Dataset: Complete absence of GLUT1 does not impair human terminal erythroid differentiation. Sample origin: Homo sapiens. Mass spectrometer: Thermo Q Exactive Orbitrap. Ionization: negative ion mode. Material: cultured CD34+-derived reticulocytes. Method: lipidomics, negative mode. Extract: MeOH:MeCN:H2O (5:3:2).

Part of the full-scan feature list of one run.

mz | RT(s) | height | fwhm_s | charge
146.081 | 61 | 1.8e4 | 31 | -
163.060 | 61 | 1.8e4 | 44 | -
174.933 | 61 | 1.8e4 | 52 | -
451.165 | 61 | 1.8e4 | 2 | -
237.973 | 61 | 1.6e4 | 11 | -
245.150 | 61 | 1.5e4 | 43 | -
501.304 | 61 | 1.3e4 | 3 | -
250.156 | 61 | 2.9e4 | 49 | -
270.146 | 61 | 2.2e4 | 39 | -
205.123 | 61 | 1.9e4 | 3 | -
409.116 | 61 | 1.9e4 | 2 | -
239.201 | 61 | 1.5e4 | 28 | -
253.155 | 61 | 1.3e4 | 13 | -
239.165 | 61 | 1.3e4 | 4 | -
239.070 | 61 | 1.3e4 | 2 | -
299.026 | 61 | 1.2e4 | 3 | -
138.066 | 62 | 1.6e4 | 15 | -
149.060 | 62 | 1.5e4 | 27 | -
201.149 | 62 | 1.4e4 | 4 | -
234.158 | 62 | 1.4e4 | 34 | -
178.061 | 62 | 1.0e4 | 3 | -
184.858 | 63 | 2.7e4 | 37 | -
242.220 | 63 | 3.0e4 | 64 | -
249.135 | 63 | 1.3e4 | 6 | -
265.156 | 63 | 1.3e4 | 3 | -
238.156 | 63 | 1.2e4 | 8 | -
160.097 | 63 | 9.8e3 | 6 | -
201.015 | 63 | 9.4e3 | 8 | -
201.077 | 63 | 9.4e3 | 4 | -
228.124 | 63 | 2.0e4 | 59 | -
179.101 | 64 | 1.3e4 | 7 | -
181.086 | 64 | 1.1e4 | 3 | -
188.128 | 64 | 2.2e4 | 60 | -
146.081 | 64 | 1.3e4 | 24 | -
196.097 | 64 | 1.3e4 | 10 | -
241.119 | 64 | 1.2e4 | 5 | -
188.092 | 64 | 1.0e4 | 4 | -
209.118 | 65 | 2.3e4 | 7 | -
200.129 | 65 | 1.1e4 | 6 | -
158.089 | 65 | 1.1e4 | 4 | -
226.181 | 65 | 1.7e4 | 3 | -
286.203 | 65 | 1.2e4 | 3 | -
1115.214 | 65 | 1.1e4 | 3 | -
243.160 | 65 | 1.1e4 | 4 | -
216.848 | 65 | 1.1e4 | 6 | -
239.129 | 66 | 1.4e5 | 3 | 1
392.221 | 66 | 1.5e4 | 7 | -
204.940 | 66 | 1.3e4 | 8 | -
252.135 | 66 | 1.1e4 | 3 | -
241.108 | 66 | 1.1e4 | 5 | -
243.135 | 66 | 1.0e4 | 3 | -
301.166 | 66 | 9.4e3 | 3 | -
218.103 | 66 | 8.7e3 | 2 | -
283.192 | 67 | 1.4e4 | 6 | -
141.055 | 67 | 9.2e3 | 3 | -
526.223 | 67 | 6.0e4 | 3 | -
248.080 | 67 | 2.4e4 | 11 | -
314.078 | 67 | 9.7e3 | 5 | -
216.992 | 67 | 9.2e3 | 4 | -
239.165 | 67 | 9.8e3 | 2 | -
207.138 | 68 | 2.1e4 | 4 | -
307.155 | 68 | 1.7e4 | 2 | -
301.121 | 68 | 1.5e4 | 2 | -
362.970 | 69 | 8.9e4 | 3 | -
251.165 | 69 | 1.2e4 | 3 | -
175.961 | 69 | 1.2e4 | 8 | -
243.160 | 69 | 1.3e4 | 2 | -
168.988 | 69 | 1.2e4 | 4 | -
489.283 | 70 | 2.9e4 | 3 | -
227.107 | 70 | 2.3e4 | 7 | -
443.257 | 70 | 1.9e4 | 2 | -
265.050 | 70 | 1.6e4 | 19 | -
182.920 | 70 | 1.0e4 | 7 | -
225.160 | 70 | 1.7e4 | 57 | -
289.167 | 70 | 1.3e4 | 3 | -
1116.212 | 70 | 1.2e4 | 6 | 1
195.077 | 70 | 1.1e4 | 9 | -
210.848 | 71 | 5.6e4 | 37 | -
614.173 | 71 | 5.5e4 | 3 | 1
669.401 | 71 | 2.7e4 | 3 | -
174.954 | 71 | 1.7e4 | 26 | -
156.865 | 71 | 1.4e4 | 5 | -
299.026 | 71 | 1.2e4 | 6 | -
251.129 | 71 | 1.2e4 | 24 | -
893.155 | 71 | 1.1e4 | 5 | -
142.924 | 71 | 9.8e3 | 4 | -
569.172 | 71 | 6.2e4 | 3 | 1
267.114 | 71 | 5.5e4 | 3 | -
160.934 | 71 | 5.5e4 | 43 | -
179.856 | 71 | 3.7e4 | 37 | -
711.142 | 71 | 2.7e4 | 2 | -
210.113 | 71 | 1.3e4 | 3 | -
1175.178 | 71 | 1.3e4 | 10 | -
235.964 | 71 | 1.2e4 | 7 | -
178.858 | 71 | 1.3e5 | 38 | -
135.894 | 71 | 9.4e4 | 33 | -
649.142 | 71 | 8.1e4 | 3 | 1
695.168 | 71 | 7.7e4 | 3 | 1
132.899 | 71 | 3.9e4 | 29 | -
328.058 | 71 | 3.4e4 | 5 | -
211.850 | 71 | 2.7e4 | 36 | -
159.938 | 71 | 2.5e4 | 86 | -
157.861 | 71 | 2.4e4 | 6 | -
398.982 | 71 | 1.7e4 | 7 | -
237.973 | 71 | 1.5e4 | 15 | -
272.089 | 71 | 1.5e4 | 4 | -
271.228 | 71 | 1.4e4 | 25 | -
427.026 | 71 | 1.4e4 | 7 | -
253.155 | 71 | 1.3e4 | 4 | -
159.978 | 71 | 1.3e4 | 7 | -
155.865 | 72 | 1.3e5 | 7 | -
239.126 | 72 | 1.3e5 | 3 | -
211.075 | 72 | 6.3e4 | 5 | -
335.068 | 72 | 3.4e4 | 6 | -
196.854 | 72 | 3.1e4 | 8 | -
238.089 | 72 | 2.8e4 | 5 | -
218.103 | 72 | 2.0e4 | 6 | -
394.236 | 72 | 1.9e4 | 6 | -
190.855 | 72 | 1.4e4 | 4 | -
261.978 | 72 | 1.3e4 | 3 | -
249.136 | 72 | 1.2e4 | 4 | -
165.836 | 72 | 1.5e5 | 7 | -
295.050 | 72 | 9.0e4 | 5 | -
320.062 | 72 | 8.9e4 | 5 | -
606.074 | 72 | 8.9e4 | 5 | 1
302.052 | 72 | 8.8e4 | 6 | -
322.069 | 72 | 5.6e4 | 5 | -
167.833 | 72 | 4.5e4 | 8 | -
170.832 | 72 | 4.5e4 | 16 | -
190.859 | 72 | 4.4e4 | 14 | -
662.102 | 72 | 3.7e4 | 5 | -
137.891 | 72 | 3.6e4 | 30 | -
342.044 | 72 | 3.2e4 | 4 | -
242.051 | 72 | 3.1e4 | 6 | -
240.051 | 72 | 3.1e4 | 6 | -
194.853 | 72 | 3.0e4 | 9 | -
193.854 | 72 | 2.6e4 | 7 | -
172.829 | 72 | 2.4e4 | 13 | -
154.868 | 72 | 2.3e4 | 8 | -
565.048 | 72 | 2.2e4 | 5 | -
401.098 | 72 | 2.1e4 | 3 | -
223.075 | 72 | 2.0e4 | 8 | -
259.073 | 72 | 2.0e4 | 5 | -
178.977 | 72 | 2.0e4 | 13 | -
141.021 | 72 | 1.7e4 | 7 | -
611.145 | 72 | 1.6e4 | 9 | -
214.048 | 72 | 1.6e4 | 5 | -
132.029 | 72 | 1.6e4 | 8 | -
194.955 | 72 | 1.6e4 | 12 | -
354.030 | 72 | 1.5e4 | 4 | -
209.059 | 72 | 1.5e4 | 5 | -
195.855 | 72 | 1.5e4 | 3 | -
311.024 | 72 | 1.3e4 | 2 | -
387.026 | 72 | 1.3e4 | 4 | -
182.949 | 72 | 1.3e4 | 3 | -
174.828 | 72 | 1.3e4 | 6 | -
561.908 | 72 | 1.2e4 | 3 | -
347.059 | 72 | 1.1e4 | 2 | -
163.839 | 73 | 1.3e5 | 8 | -
217.029 | 73 | 8.1e4 | 5 | -
278.981 | 73 | 3.2e4 | 5 | -
540.053 | 73 | 2.9e4 | 5 | -
171.005 | 73 | 2.2e4 | 7 | -
399.979 | 73 | 2.0e4 | 9 | -
146.862 | 73 | 2.0e4 | 15 | -
252.074 | 73 | 1.8e4 | 10 | -
236.079 | 73 | 1.7e4 | 6 | -
213.113 | 73 | 1.5e4 | 29 | -
245.106 | 73 | 1.4e4 | 11 | -
235.120 | 73 | 1.4e4 | 13 | -
367.105 | 73 | 1.4e4 | 2 | -
154.927 | 73 | 9.5e3 | 2 | -
239.070 | 73 | 2.0e4 | 9 | -
200.903 | 73 | 1.4e4 | 5 | -
375.181 | 73 | 1.3e4 | 16 | -
219.125 | 73 | 1.1e4 | 9 | -
189.077 | 73 | 1.0e4 | 6 | -
219.175 | 74 | 6.0e4 | 3 | -
144.865 | 74 | 2.9e4 | 16 | -
192.856 | 74 | 2.7e4 | 15 | -
180.102 | 74 | 2.4e4 | 60 | -
216.036 | 74 | 2.0e4 | 4 | -
254.089 | 74 | 1.3e4 | 5 | -
141.020 | 74 | 1.2e4 | 8 | -
249.055 | 74 | 1.2e4 | 3 | -
168.835 | 74 | 2.8e4 | 18 | -
318.974 | 74 | 1.1e4 | 5 | -
277.144 | 74 | 9.6e3 | 4 | -
196.097 | 74 | 1.2e4 | 15 | -
218.958 | 74 | 1.2e4 | 8 | -
264.135 | 75 | 1.1e4 | 9 | -
195.077 | 75 | 9.6e3 | 3 | -
350.234 | 76 | 4.1e4 | 3 | -
215.128 | 76 | 1.4e4 | 44 | -
745.138 | 76 | 1.2e4 | 4 | -
392.221 | 76 | 9.5e3 | 10 | -
267.114 | 76 | 8.7e4 | 3 | 1
235.969 | 76 | 2.6e4 | 8 | -
265.181 | 76 | 1.1e4 | 6 | -
263.151 | 76 | 1.0e4 | 10 | -
275.165 | 76 | 6.0e4 | 3 | 1
610.336 | 76 | 1.7e4 | 6 | -
181.086 | 76 | 1.1e4 | 13 | -
182.950 | 76 | 1.0e4 | 7 | -
483.152 | 77 | 3.5e4 | 7 | -
209.118 | 77 | 1.5e4 | 9 | -
309.171 | 77 | 7.8e4 | 3 | 1
241.072 | 77 | 4.3e4 | 8 | -
222.077 | 77 | 3.2e4 | 3 | -
285.207 | 77 | 2.1e4 | 14 | -
894.157 | 77 | 8.7e3 | 7 | -
785.173 | 78 | 5.9e4 | 2 | -
281.176 | 78 | 1.5e4 | 4 | -
163.060 | 78 | 1.3e4 | 16 | -
246.125 | 78 | 1.2e4 | 7 | -
244.155 | 78 | 9.1e3 | 4 | -
157.050 | 78 | 8.7e3 | 3 | -
313.239 | 78 | 2.4e4 | 4 | -
279.160 | 78 | 1.6e4 | 3 | -
373.142 | 78 | 1.4e4 | 2 | -
227.129 | 78 | 1.4e4 | 41 | -
238.156 | 78 | 1.2e4 | 7 | -
273.135 | 78 | 1.1e4 | 9 | -
298.047 | 78 | 8.5e3 | 5 | -
201.149 | 79 | 1.2e4 | 13 | -
252.135 | 79 | 1.2e4 | 3 | -
1178.179 | 79 | 1.1e4 | 4 | -
178.087 | 79 | 1.0e4 | 5 | -
197.081 | 79 | 1.0e4 | 11 | -
166.063 | 79 | 9.0e4 | 2 | -
151.039 | 79 | 3.6e4 | 3 | -
167.070 | 79 | 2.0e4 | 5 | -
219.007 | 79 | 1.9e4 | 55 | -
407.280 | 79 | 1.4e4 | 5 | -
271.191 | 79 | 1.0e4 | 3 | -
243.135 | 79 | 9.6e3 | 6 | -
376.987 | 79 | 9.5e3 | 2 | -
227.989 | 79 | 8.8e3 | 4 | -
243.196 | 80 | 1.8e4 | 15 | -
167.090 | 80 | 1.2e4 | 14 | -
241.119 | 80 | 1.1e4 | 8 | -
448.307 | 80 | 7.3e4 | 2 | 1
202.987 | 80 | 2.0e4 | 54 | -
811.533 | 80 | 1.2e4 | 9 | -
144.044 | 80 | 1.0e4 | 12 | -
201.035 | 80 | 9.8e3 | 6 | -
193.086 | 80 | 6.8e4 | 3 | -
327.135 | 80 | 1.5e4 | 2 | -
393.963 | 80 | 1.5e4 | 11 | -
192.981 | 80 | 1.3e4 | 16 | -
295.228 | 80 | 9.5e3 | 4 | -
132.044 | 80 | 9.5e3 | 3 | -
269.176 | 80 | 9.1e3 | 6 | -
279.233 | 81 | 2.9e4 | 26 | -
143.990 | 81 | 1.8e4 | 27 | -
893.155 | 81 | 1.2e4 | 5 | -
895.155 | 81 | 9.8e3 | 4 | -
243.160 | 81 | 3.2e4 | 4 | -
180.923 | 81 | 3.0e4 | 15 | -
289.130 | 81 | 1.6e4 | 3 | -
172.105 | 81 | 1.5e4 | 40 | -
253.156 | 81 | 1.1e4 | 8 | -
198.124 | 81 | 9.4e3 | 5 | -
311.187 | 82 | 3.5e4 | 3 | -
359.015 | 82 | 1.3e4 | 10 | -
267.197 | 82 | 1.2e4 | 8 | -
162.019 | 82 | 1.1e4 | 13 | -
394.976 | 82 | 2.6e4 | 2 | -
138.018 | 82 | 1.7e4 | 28 | -
207.102 | 82 | 1.1e4 | 2 | -
167.118 | 82 | 9.4e3 | 7 | -
217.014 | 82 | 9.3e3 | 8 | -
288.182 | 83 | 1.3e4 | 15 | -
231.143 | 83 | 7.6e3 | 3 | -
247.170 | 83 | 1.6e5 | 3 | -
275.165 | 83 | 1.4e5 | 3 | 1
199.115 | 83 | 4.9e4 | 3 | -
168.002 | 83 | 3.0e4 | 14 | -
215.165 | 83 | 2.3e4 | 12 | -
1116.213 | 83 | 1.2e4 | 15 | -
295.109 | 83 | 1.2e5 | 2 | -
217.087 | 83 | 5.9e4 | 3 | -
411.239 | 83 | 2.7e4 | 3 | -
235.964 | 83 | 1.3e4 | 8 | -
376.987 | 83 | 1.1e4 | 7 | -
241.108 | 83 | 1.1e4 | 10 | -
283.111 | 84 | 5.8e4 | 2 | -
846.152 | 84 | 1.5e4 | 2 | -
216.992 | 84 | 1.2e4 | 16 | -
201.015 | 84 | 1.1e4 | 17 | -
1157.169 | 84 | 1.0e4 | 4 | -
395.244 | 84 | 1.6e4 | 13 | -
371.244 | 84 | 1.1e4 | 3 | -
1178.177 | 84 | 9.8e3 | 6 | -
1118.209 | 84 | 9.6e3 | 3 | -
242.184 | 84 | 8.9e3 | 3 | -
177.091 | 85 | 8.0e4 | 3 | -
697.178 | 85 | 4.7e4 | 2 | -
227.022 | 85 | 2.3e4 | 2 | -
283.192 | 85 | 1.5e4 | 17 | -
519.149 | 85 | 1.4e4 | 5 | -
1115.212 | 85 | 1.3e4 | 13 | -
158.089 | 85 | 1.0e4 | 14 | -
160.097 | 85 | 1.0e4 | 3 | -
144.056 | 85 | 9.1e3 | 4 | -
257.140 | 85 | 9.0e3 | 4 | -
306.077 | 85 | 6.5e4 | 4 | -
203.074 | 85 | 2.7e4 | 2 | -
187.097 | 85 | 2.6e4 | 60 | -
539.338 | 85 | 2.3e4 | 3 | -
555.220 | 85 | 1.4e4 | 4 | -
875.145 | 85 | 1.4e4 | 25 | -
227.989 | 85 | 1.2e4 | 3 | -
244.155 | 85 | 1.1e4 | 4 | -
201.061 | 85 | 1.0e4 | 3 | -
273.135 | 85 | 1.0e4 | 3 | -
283.228 | 85 | 9.5e3 | 4 | -
445.187 | 86 | 5.4e4 | 3 | 1
846.422 | 86 | 4.7e4 | 3 | 1
249.078 | 86 | 3.9e4 | 5 | 2
226.994 | 86 | 1.9e4 | 44 | -
168.988 | 86 | 1.8e4 | 4 | -
204.026 | 86 | 1.4e4 | 25 | -
255.219 | 86 | 1.0e4 | 12 | -
159.014 | 86 | 8.9e3 | 3 | -
202.026 | 86 | 1.5e5 | 108 | -
199.079 | 86 | 3.3e4 | 2 | -
249.186 | 86 | 2.3e4 | 4 | -
453.168 | 86 | 1.9e4 | 14 | -
162.939 | 86 | 1.9e4 | 14 | -
146.024 | 86 | 1.6e4 | 45 | -
471.260 | 87 | 5.3e4 | 3 | -
447.134 | 87 | 3.4e4 | 17 | -
253.181 | 87 | 2.7e4 | 4 | -
257.212 | 87 | 1.5e4 | 3 | -
219.875 | 87 | 1.2e4 | 5 | -
309.171 | 87 | 1.3e5 | 3 | -
367.213 | 87 | 7.8e4 | 3 | 1
474.234 | 87 | 3.5e4 | 2 | -
237.113 | 87 | 1.3e4 | 2 | -
876.146 | 87 | 1.3e4 | 15 | -
218.999 | 87 | 1.3e4 | 14 | -
171.077 | 87 | 1.0e4 | 4 | -
252.135 | 87 | 8.8e3 | 5 | -
201.035 | 87 | 7.9e3 | 2 | -
208.950 | 88 | 4.4e4 | 95 | -
312.226 | 88 | 4.2e4 | 2 | -
323.186 | 88 | 2.0e4 | 2 | -
286.166 | 88 | 1.9e4 | 27 | -
237.978 | 88 | 1.6e4 | 6 | -
270.252 | 88 | 1.3e4 | 15 | -
221.082 | 88 | 1.3e4 | 10 | -
267.135 | 88 | 1.1e4 | 2 | -
170.081 | 88 | 2.3e4 | 60 | -
335.223 | 88 | 1.9e4 | 3 | -
219.977 | 88 | 1.7e4 | 12 | -
216.880 | 88 | 1.7e4 | 10 | -
270.215 | 88 | 1.6e4 | 26 | -
209.154 | 88 | 1.4e4 | 7 | -
305.198 | 88 | 1.4e4 | 10 | -
255.196 | 89 | 1.0e5 | 7 | -
161.913 | 89 | 9.3e4 | 7 | -
157.097 | 89 | 6.9e4 | 32 | -
225.124 | 89 | 5.6e4 | 5 | -
174.992 | 89 | 4.3e4 | 72 | -
215.009 | 89 | 4.2e4 | 92 | -
165.102 | 89 | 3.6e4 | 9 | -
145.086 | 89 | 2.3e4 | 145 | -
156.102 | 89 | 2.3e4 | 12 | -
141.053 | 89 | 2.2e4 | 9 | -
335.140 | 91 | 1.5e5 | 4 | -
221.154 | 91 | 8.5e4 | 4 | -
191.107 | 91 | 6.2e4 | 19 | -
164.020 | 91 | 5.5e4 | 9 | -
345.168 | 92 | 1.4e5 | 4 | -
218.006 | 92 | 1.2e5 | 100 | 1
242.176 | 92 | 7.5e4 | 4 | -
194.905 | 92 | 6.9e4 | 36 | -
203.029 | 92 | 5.7e4 | 9 | -
219.175 | 92 | 5.5e4 | 5 | -
168.102 | 92 | 5.4e4 | 10 | -
240.968 | 92 | 4.6e4 | 35 | -
229.144 | 92 | 4.4e4 | 5 | -
479.255 | 92 | 4.2e4 | 5 | -
172.097 | 92 | 4.0e4 | 93 | -
1028.156 | 92 | 3.9e4 | 6 | -
216.124 | 92 | 3.7e4 | 45 | -
150.001 | 92 | 3.4e4 | 5 | -
176.959 | 92 | 3.1e4 | 17 | -
209.093 | 92 | 3.0e4 | 12 | -
182.921 | 92 | 3.0e4 | 37 | -
179.070 | 92 | 2.9e4 | 10 | -
182.009 | 92 | 2.7e4 | 18 | -
157.061 | 92 | 2.3e4 | 63 | -
139.075 | 92 | 2.2e4 | 7 | -
173.081 | 92 | 2.2e4 | 28 | -
142.086 | 92 | 1.9e4 | 43 | -
364.249 | 92 | 1.1e5 | 2 | -
866.537 | 92 | 9.5e4 | 2 | -
220.146 | 92 | 5.9e4 | 5 | -
